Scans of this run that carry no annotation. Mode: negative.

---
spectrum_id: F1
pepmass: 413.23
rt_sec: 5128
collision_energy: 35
peak_list:
  252.73: 251
  318.11: 44
  320.41: 71
  327.48: 51
  329.51: 61
  339.28: 266
  341.42: 297
  351.60: 146
  355.41: 92
  356.98: 65
  357.60: 201
  359.09: 65
  367.26: 441
  367.96: 119
  369.11: 425
  376.68: 191
  377.29: 87
  379.47: 58
  385.36: 88
  393.16: 69
  395.06: 1000

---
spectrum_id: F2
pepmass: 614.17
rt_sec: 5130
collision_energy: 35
peak_list:
  281.06: 201
  318.28: 280
  357.37: 90
  457.68: 226
  481.85: 212
  489.01: 77
  497.47: 130
  517.25: 131
  540.30: 65
  542.67: 349
  549.86: 77
  556.19: 73
  560.67: 78
  567.49: 1000
  568.37: 186
  570.24: 69
  577.30: 289
  578.35: 61
  579.22: 45
  595.73: 384
  596.67: 174
  597.35: 135

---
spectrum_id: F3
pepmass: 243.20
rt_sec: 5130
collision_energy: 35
peak_list:
  92.88: 164
  121.24: 83
  136.88: 73
  148.95: 53
  171.20: 1000
  175.05: 73
  197.16: 667
  199.10: 565
  201.05: 85
  213.08: 60
  225.25: 740
  226.04: 420
  227.23: 220

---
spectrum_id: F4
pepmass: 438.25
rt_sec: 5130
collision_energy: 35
peak_list:
  169.31: 185
  227.93: 178
  256.52: 153
  296.14: 117
  331.60: 385
  351.45: 89
  353.43: 492
  358.67: 300
  378.64: 303
  384.43: 221
  390.20: 253
  391.97: 1000
  394.30: 656
  395.04: 785
  398.31: 205
  401.66: 447
  402.30: 390
  403.39: 347
  419.39: 993
  420.15: 976
  421.11: 428
  421.75: 294

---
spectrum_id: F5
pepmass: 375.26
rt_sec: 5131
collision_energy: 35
peak_list:
  285.05: 45
  296.28: 50
  303.45: 61
  306.53: 51
  310.79: 60
  319.27: 53
  329.02: 81
  331.55: 115
  339.10: 90
  343.36: 250
  355.07: 48
  357.26: 1000
  359.32: 130

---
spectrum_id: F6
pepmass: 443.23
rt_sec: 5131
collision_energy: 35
peak_list:
  172.83: 51
  196.93: 179
  237.10: 94
  277.21: 82
  293.10: 90
  319.89: 98
  339.49: 71
  353.39: 364
  355.37: 54
  370.75: 181
  375.26: 54
  384.92: 52
  387.40: 414
  389.32: 113
  397.21: 498
  397.98: 115
  399.24: 155
  401.75: 108
  407.60: 101
  410.57: 75
  425.20: 1000
  426.24: 123

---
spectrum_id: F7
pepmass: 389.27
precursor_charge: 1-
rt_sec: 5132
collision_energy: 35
peak_list:
  343.22: 91
  371.32: 1000
  372.43: 209
  373.40: 130

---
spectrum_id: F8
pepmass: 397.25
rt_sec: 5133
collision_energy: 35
peak_list:
  136.68: 78
  194.92: 130
  247.42: 111
  265.04: 73
  281.43: 170
  303.55: 136
  319.38: 129
  325.27: 312
  328.73: 88
  335.93: 204
  337.18: 218
  343.32: 1000
  352.33: 97
  353.37: 284
  354.22: 78
  355.05: 125
  360.32: 84
  361.12: 144
  362.14: 178
  374.40: 67
  379.00: 982
  379.95: 372

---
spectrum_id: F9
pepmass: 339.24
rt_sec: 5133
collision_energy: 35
peak_list:
  183.06: 119
  295.11: 55
  321.26: 1000
  322.14: 94
  323.34: 248

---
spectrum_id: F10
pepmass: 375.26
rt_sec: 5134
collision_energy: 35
peak_list:
  275.48: 42
  303.07: 50
  313.17: 79
  327.45: 42
  328.89: 41
  331.34: 75
  337.38: 55
  339.43: 44
  343.39: 239
  355.21: 71
  357.38: 1000

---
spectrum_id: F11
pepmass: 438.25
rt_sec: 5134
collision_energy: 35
peak_list:
  146.99: 167
  251.32: 94
  253.98: 212
  265.47: 233
  306.43: 148
  364.30: 115
  367.36: 415
  375.21: 254
  376.29: 778
  393.18: 1000
  394.40: 393
  402.33: 284
  403.01: 178
  409.93: 104
  414.90: 115
  418.76: 177
  419.79: 774
  420.68: 643
  421.42: 239
  428.93: 126
  429.89: 197

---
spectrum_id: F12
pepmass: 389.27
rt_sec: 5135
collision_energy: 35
peak_list:
  343.29: 73
  371.35: 1000
  372.33: 151
  373.38: 76

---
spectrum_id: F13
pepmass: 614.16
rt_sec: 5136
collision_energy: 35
peak_list:
  373.21: 53
  382.33: 65
  413.36: 210
  472.04: 45
  522.37: 43
  542.05: 100
  545.15: 99
  567.25: 343
  567.92: 61
  569.62: 275
  578.27: 134
  579.21: 97
  589.65: 60
  592.35: 131
  595.73: 1000
  596.99: 391
  606.19: 48
  613.89: 535

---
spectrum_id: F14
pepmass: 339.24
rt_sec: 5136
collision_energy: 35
peak_list:
  183.03: 59
  183.99: 67
  268.71: 65
  295.29: 79
  321.29: 1000
  323.37: 211
  339.20: 52

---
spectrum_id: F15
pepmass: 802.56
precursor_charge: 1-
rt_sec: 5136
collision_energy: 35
peak_list:
  568.00: 63
  741.67: 71
  742.57: 287
  743.58: 1000
  757.52: 207
  767.41: 44
  780.56: 139
  785.58: 107
  786.90: 41

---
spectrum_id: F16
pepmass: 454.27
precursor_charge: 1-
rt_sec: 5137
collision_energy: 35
peak_list:
  407.27: 74
  408.44: 1000
  435.98: 95

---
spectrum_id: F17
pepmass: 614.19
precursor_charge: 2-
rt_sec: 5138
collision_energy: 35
peak_list:
  346.40: 311
  375.99: 114
  426.01: 303
  457.28: 230
  472.99: 350
  485.27: 147
  500.48: 358
  509.61: 186
  512.24: 94
  538.37: 129
  541.14: 336
  553.63: 533
  557.42: 122
  568.18: 402
  569.26: 140
  570.42: 260
  578.08: 1000
  587.00: 245
  596.56: 685
  613.85: 103
  616.92: 276
  631.89: 222

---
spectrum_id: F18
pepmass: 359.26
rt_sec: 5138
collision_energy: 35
peak_list:
  341.31: 1000

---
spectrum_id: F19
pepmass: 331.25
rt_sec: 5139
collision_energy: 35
peak_list:
  235.10: 67
  251.16: 173
  253.26: 127
  263.31: 48
  268.21: 164
  269.30: 43
  281.10: 61
  285.11: 609
  287.15: 96
  295.25: 154
  311.69: 47
  313.27: 1000
  317.20: 56

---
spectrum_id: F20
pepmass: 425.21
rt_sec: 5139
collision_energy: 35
peak_list:
  236.98: 72
  277.18: 88
  314.99: 95
  321.24: 134
  335.49: 70
  353.40: 755
  356.78: 166
  357.57: 121
  367.08: 92
  368.17: 81
  369.49: 60
  371.40: 77
  378.99: 439
  380.33: 68
  381.33: 329
  389.13: 103
  390.27: 53
  392.87: 89
  395.78: 73
  397.24: 218
  407.19: 1000
  408.06: 170

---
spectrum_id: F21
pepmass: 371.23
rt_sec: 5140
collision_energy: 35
peak_list:
  257.26: 43
  327.07: 41
  335.36: 44
  353.36: 1000
  355.35: 75

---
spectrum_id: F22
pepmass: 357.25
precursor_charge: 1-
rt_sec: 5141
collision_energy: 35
peak_list:
  285.23: 43
  299.36: 50
  323.31: 124
  339.30: 1000
  341.41: 90

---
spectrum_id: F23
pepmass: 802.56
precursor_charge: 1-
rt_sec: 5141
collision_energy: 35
peak_list:
  458.17: 48
  470.16: 49
  742.58: 1000
  756.70: 85
  802.94: 60

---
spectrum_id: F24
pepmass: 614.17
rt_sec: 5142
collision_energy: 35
peak_list:
  256.05: 121
  311.22: 118
  336.47: 85
  486.08: 297
  525.51: 144
  545.95: 192
  555.78: 163
  567.42: 182
  568.21: 771
  569.41: 175
  570.39: 306
  575.27: 163
  577.48: 542
  578.88: 467
  582.36: 250
  590.78: 784
  593.92: 236
  595.22: 79
  596.09: 1000
  596.72: 285
  604.64: 271
  606.37: 213

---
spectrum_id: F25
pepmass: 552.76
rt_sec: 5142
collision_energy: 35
peak_list:
  203.87: 132
  221.92: 284
  381.45: 69
  390.89: 41
  411.33: 47
  428.39: 66
  456.27: 1000
  464.14: 76
  473.35: 83
  484.20: 114
  490.46: 41
  491.86: 43
  506.06: 260
  507.04: 170
  507.77: 59
  508.61: 164
  516.04: 193
  522.55: 69
  525.64: 65
  534.37: 141
  535.38: 304

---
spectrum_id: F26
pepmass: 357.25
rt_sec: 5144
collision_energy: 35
peak_list:
  229.12: 41
  257.13: 41
  271.29: 44
  285.33: 51
  323.37: 137
  339.33: 1000
  341.32: 106

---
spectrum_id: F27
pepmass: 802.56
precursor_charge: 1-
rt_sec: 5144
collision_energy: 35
peak_list:
  691.89: 42
  742.58: 1000
  743.89: 85
  756.59: 182
  802.53: 57

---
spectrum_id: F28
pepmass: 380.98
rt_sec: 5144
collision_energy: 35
peak_list:
  167.05: 91
  227.22: 67
  231.06: 132
  237.34: 130
  275.05: 119
  311.04: 144
  312.16: 168
  313.23: 508
  321.37: 71
  327.18: 95
  335.31: 392
  337.21: 318
  341.17: 165
  344.40: 287
  345.51: 165
  350.06: 65
  353.20: 121
  361.25: 190
  362.25: 544
  363.28: 1000
  364.02: 172
  365.34: 213

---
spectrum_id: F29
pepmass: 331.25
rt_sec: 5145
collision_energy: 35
peak_list:
  251.22: 185
  253.25: 70
  268.03: 74
  285.10: 251
  286.75: 41
  295.36: 41
  313.23: 1000

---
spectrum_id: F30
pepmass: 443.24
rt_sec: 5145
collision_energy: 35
peak_list:
  187.14: 123
  223.31: 140
  225.42: 184
  255.04: 214
  277.69: 138
  293.12: 102
  313.40: 91
  315.21: 93
  335.51: 324
  353.39: 775
  374.98: 227
  381.39: 255
  387.52: 1000
  389.45: 897
  397.50: 302
  398.83: 189
  399.54: 97
  400.17: 104
  407.44: 677
  416.40: 158
  424.80: 357
  425.74: 758

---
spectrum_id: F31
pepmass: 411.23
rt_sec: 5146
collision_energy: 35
peak_list:
  172.29: 60
  191.06: 63
  252.95: 66
  261.07: 127
  282.83: 47
  299.62: 74
  311.48: 50
  321.58: 65
  327.20: 210
  331.46: 96
  339.43: 1000
  349.44: 77
  357.25: 540
  358.67: 87
  365.06: 158
  367.48: 352
  375.27: 69
  391.54: 303
  392.87: 687
  393.84: 301
  395.31: 124
  396.19: 244

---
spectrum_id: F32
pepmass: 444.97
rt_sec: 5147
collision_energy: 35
peak_list:
  353.22: 72
  381.02: 1000
  388.67: 44
  399.22: 75
  408.98: 44
  426.38: 61
  427.32: 67

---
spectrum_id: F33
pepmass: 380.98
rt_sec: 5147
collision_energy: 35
peak_list:
  118.88: 295
  124.23: 93
  169.09: 106
  231.15: 394
  250.81: 110
  283.09: 109
  312.15: 146
  313.33: 711
  318.09: 120
  320.96: 477
  326.93: 138
  331.25: 139
  335.10: 173
  337.23: 841
  345.38: 233
  351.55: 257
  361.18: 136
  361.91: 195
  362.53: 471
  363.35: 1000
  364.07: 199
  365.36: 102

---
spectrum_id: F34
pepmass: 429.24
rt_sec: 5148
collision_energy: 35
peak_list:
  192.92: 120
  243.56: 170
  253.35: 125
  270.16: 92
  321.56: 131
  323.57: 321
  339.27: 694
  341.36: 613
  343.19: 123
  353.42: 83
  357.35: 174
  367.27: 1000
  369.09: 114
  383.11: 488
  385.20: 988
  391.39: 88
  393.21: 435
  395.42: 199
  410.81: 432
  411.58: 484
  413.36: 201
  423.41: 120

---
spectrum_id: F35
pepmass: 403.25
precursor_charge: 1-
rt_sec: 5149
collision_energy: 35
peak_list:
  303.27: 125
  339.25: 944
  341.62: 82
  357.08: 1000
  357.91: 120
  359.34: 142
  369.44: 61
  371.46: 42
  385.37: 809
  387.31: 564

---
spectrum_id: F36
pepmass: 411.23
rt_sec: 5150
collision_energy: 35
peak_list:
  263.12: 55
  281.43: 108
  304.15: 87
  339.35: 1000
  347.35: 66
  349.20: 58
  355.50: 69
  357.34: 281
  365.12: 52
  367.20: 369
  368.36: 121
  374.99: 177
  390.43: 110
  391.82: 295
  393.22: 307
  394.01: 64
  395.16: 250
  396.10: 66

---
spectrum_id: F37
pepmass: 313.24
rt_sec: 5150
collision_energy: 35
peak_list:
  183.18: 207
  197.18: 282
  199.28: 69
  225.26: 44
  239.24: 43
  249.29: 85
  251.24: 324
  253.26: 94
  254.90: 51
  259.06: 70
  267.25: 146
  268.07: 42
  269.25: 323
  295.18: 1000

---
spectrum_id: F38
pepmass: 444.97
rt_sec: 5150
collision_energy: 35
peak_list:
  381.12: 1000
  400.78: 43
  401.77: 45

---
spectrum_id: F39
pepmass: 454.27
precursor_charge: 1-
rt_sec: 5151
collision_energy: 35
peak_list:
  407.60: 162
  408.36: 1000
  435.95: 103

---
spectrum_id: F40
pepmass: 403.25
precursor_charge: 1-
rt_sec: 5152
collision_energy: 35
peak_list:
  151.06: 53
  205.31: 49
  229.31: 41
  245.17: 75
  255.15: 45
  264.86: 42
  265.57: 41
  305.51: 66
  309.37: 63
  319.08: 47
  323.10: 40
  339.33: 929
  340.22: 61
  353.19: 42
  356.84: 440
  357.46: 1000
  359.19: 134
  367.27: 50
  384.78: 825
  385.44: 391
  387.42: 408
  403.23: 70

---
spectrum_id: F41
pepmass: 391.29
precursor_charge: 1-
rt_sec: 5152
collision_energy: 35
peak_list:
  299.39: 41
  327.28: 178
  337.38: 84
  345.26: 1000
  345.87: 44
  373.31: 323

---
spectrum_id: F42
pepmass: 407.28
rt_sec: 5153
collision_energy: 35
peak_list:
  343.34: 105
  389.37: 1000

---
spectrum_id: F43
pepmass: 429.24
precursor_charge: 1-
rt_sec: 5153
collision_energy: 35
peak_list:
  259.14: 103
  273.17: 122
  323.17: 263
  325.45: 192
  327.39: 169
  339.38: 706
  341.33: 1000
  343.11: 300
  344.06: 142
  355.71: 87
  356.77: 86
  357.55: 93
  360.98: 111
  367.23: 245
  369.37: 157
  373.08: 187
  383.11: 723
  384.06: 124
  389.58: 80
  393.97: 177
  411.31: 782
  412.54: 340

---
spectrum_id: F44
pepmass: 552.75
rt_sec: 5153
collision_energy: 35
peak_list:
  203.88: 239
  221.95: 795
  256.93: 113
  267.84: 65
  330.33: 75
  372.21: 69
  383.01: 99
  456.17: 1000
  457.03: 64
  466.65: 84
  479.97: 68
  484.26: 123
  487.88: 77
  489.70: 67
  492.26: 71
  507.17: 114
  508.19: 206
  514.58: 119
  516.19: 123
  525.96: 76
  534.31: 274
  535.34: 441

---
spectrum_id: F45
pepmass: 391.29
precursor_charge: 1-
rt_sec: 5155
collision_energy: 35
peak_list:
  327.32: 247
  337.34: 125
  345.28: 1000
  371.50: 40
  372.82: 175
  373.48: 200
  374.49: 47

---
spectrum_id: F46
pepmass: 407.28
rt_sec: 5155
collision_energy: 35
peak_list:
  343.34: 120
  389.36: 1000

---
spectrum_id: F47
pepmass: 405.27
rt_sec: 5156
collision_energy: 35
peak_list:
  341.27: 910
  357.14: 104
  359.17: 506
  361.45: 236
  362.28: 57
  386.70: 170
  387.47: 1000
  389.43: 133

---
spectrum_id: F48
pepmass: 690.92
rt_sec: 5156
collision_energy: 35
peak_list:
  317.90: 56
  437.07: 67
  548.96: 61
  582.12: 927
  587.33: 119
  595.16: 147
  622.19: 326
  634.51: 51
  635.39: 300
  645.00: 568
  646.49: 148
  655.19: 470
  663.31: 164
  673.16: 1000
  682.64: 592
  690.64: 864

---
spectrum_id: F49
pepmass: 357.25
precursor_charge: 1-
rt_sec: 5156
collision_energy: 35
peak_list:
  340.85: 287
  341.46: 1000
  343.39: 68

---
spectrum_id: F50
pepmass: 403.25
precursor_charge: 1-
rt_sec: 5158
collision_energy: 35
peak_list:
  151.03: 46
  159.38: 71
  341.34: 458
  346.07: 89
  358.82: 337
  359.42: 792
  361.29: 84
  369.68: 63
  387.33: 1000
  389.51: 111

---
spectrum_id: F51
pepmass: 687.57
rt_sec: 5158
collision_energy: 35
peak_list:
  339.39: 55
  559.31: 58
  560.47: 108
  597.19: 70
  633.54: 61
  641.58: 1000
  642.20: 67
  669.04: 125
  670.18: 63
  678.37: 87
  682.20: 54

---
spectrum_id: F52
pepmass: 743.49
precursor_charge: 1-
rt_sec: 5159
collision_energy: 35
peak_list:
  255.42: 221
  256.21: 221
  257.24: 96
  278.09: 88
  280.30: 93
  330.28: 96
  484.60: 56
  487.48: 85
  489.08: 55
  505.39: 112
  508.33: 366
  509.26: 232
  660.25: 53
  681.01: 1000
  691.93: 64
  701.55: 170
  723.00: 69
  727.02: 183
  727.81: 122
  730.39: 70
  731.44: 302
  737.03: 87

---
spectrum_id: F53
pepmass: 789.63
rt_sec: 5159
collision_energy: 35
peak_list:
  456.35: 76
  458.00: 188
  583.40: 56
  619.27: 250
  660.18: 264
  681.15: 80
  706.36: 76
  734.85: 64
  743.58: 1000
  752.51: 210
  753.56: 62
  763.71: 190
  766.77: 99
  771.18: 296
  772.14: 354
  775.43: 101
  776.44: 57
  780.72: 111
  789.62: 168

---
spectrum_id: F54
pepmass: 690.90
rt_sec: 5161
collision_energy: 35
peak_list:
  357.12: 281
  387.49: 194
  424.21: 279
  445.35: 230
  489.31: 234
  503.93: 337
  581.26: 270
  582.23: 223
  599.34: 181
  617.13: 441
  621.24: 305
  621.97: 253
  626.92: 205
  644.65: 192
  647.26: 508
  655.72: 340
  661.72: 532
  664.01: 560
  668.11: 185
  671.87: 1000
  672.82: 470
  690.73: 618

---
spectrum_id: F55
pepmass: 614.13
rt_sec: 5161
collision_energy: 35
peak_list:
  229.19: 143
  235.29: 178
  284.91: 269
  333.00: 328
  335.20: 151
  343.36: 221
  432.13: 289
  470.25: 141
  529.60: 225
  542.39: 438
  567.75: 915
  569.74: 1000
  570.43: 449
  576.03: 229
  578.12: 235
  578.73: 509
  587.78: 242
  594.92: 192
  595.69: 478
  596.50: 390
  598.51: 322
  613.78: 604

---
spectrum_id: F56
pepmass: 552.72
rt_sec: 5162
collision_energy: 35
peak_list:
  203.97: 71
  218.12: 71
  221.84: 1000
  423.26: 70
  456.33: 783
  457.19: 148
  492.52: 130
  506.12: 92
  507.25: 114
  508.13: 57
  509.45: 187
  514.27: 134
  515.77: 149
  516.39: 76
  517.42: 78
  521.42: 86
  525.79: 103
  534.34: 239
  535.58: 179
  537.48: 89
  546.19: 122
  552.74: 75

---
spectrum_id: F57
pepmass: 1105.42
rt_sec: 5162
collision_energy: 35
peak_list:
  495.66: 134
  744.17: 701
  748.59: 205
  758.63: 126
  776.26: 585
  857.05: 78
  897.26: 192
  994.75: 234
  1001.36: 166
  1060.40: 1000
  1066.30: 297
  1084.11: 779
  1085.33: 725
  1087.50: 81

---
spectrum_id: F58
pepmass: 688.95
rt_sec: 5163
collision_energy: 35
peak_list:
  581.12: 1000
  603.82: 62
  626.91: 55
  642.78: 415
  644.64: 50
  671.01: 51
  688.68: 55

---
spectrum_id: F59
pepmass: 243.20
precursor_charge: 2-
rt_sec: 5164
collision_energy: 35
peak_list:
  75.17: 43
  116.95: 79
  125.24: 79
  127.07: 160
  129.87: 64
  136.99: 67
  159.12: 48
  163.18: 127
  169.21: 230
  171.20: 313
  174.96: 69
  178.80: 130
  181.54: 201
  182.22: 41
  186.88: 132
  197.19: 1000
  198.03: 70
  199.37: 302
  215.94: 47
  223.09: 183
  225.13: 578
  225.93: 561

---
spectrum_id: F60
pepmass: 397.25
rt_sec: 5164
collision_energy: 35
peak_list:
  130.84: 86
  165.13: 59
  181.14: 49
  251.15: 685
  271.93: 102
  311.06: 75
  325.33: 460
  326.35: 41
  339.79: 43
  343.36: 1000
  351.22: 138
  353.21: 627
  355.32: 40
  358.97: 82
  361.17: 72
  361.97: 63
  379.12: 931
  380.03: 223
  381.32: 178
  397.13: 111

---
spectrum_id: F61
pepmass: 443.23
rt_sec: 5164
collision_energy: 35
peak_list:
  215.24: 146
  251.35: 88
  293.17: 113
  299.44: 70
  339.25: 200
  353.35: 1000
  355.30: 118
  365.09: 91
  371.10: 244
  375.02: 87
  387.28: 768
  388.70: 80
  389.45: 165
  397.22: 111
  398.34: 180
  399.49: 230
  401.35: 120
  403.01: 125
  407.20: 159
  424.20: 120
  425.30: 896
  428.99: 146

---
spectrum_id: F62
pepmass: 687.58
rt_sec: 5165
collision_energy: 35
peak_list:
  278.14: 65
  339.06: 80
  519.04: 74
  559.62: 55
  598.98: 57
  613.35: 67
  640.31: 53
  641.28: 242
  641.95: 1000
  643.37: 80
  650.38: 109
  652.79: 42
  660.39: 48
  671.35: 124
  678.32: 274

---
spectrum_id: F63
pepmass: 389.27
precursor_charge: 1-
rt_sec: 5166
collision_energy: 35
peak_list:
  343.24: 59
  371.37: 1000
  372.39: 183
  373.36: 145

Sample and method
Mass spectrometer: LTQ-FT (Thermo Fisher Scientific)
This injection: blank or medium control
Data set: LC-MS analysis of parsley
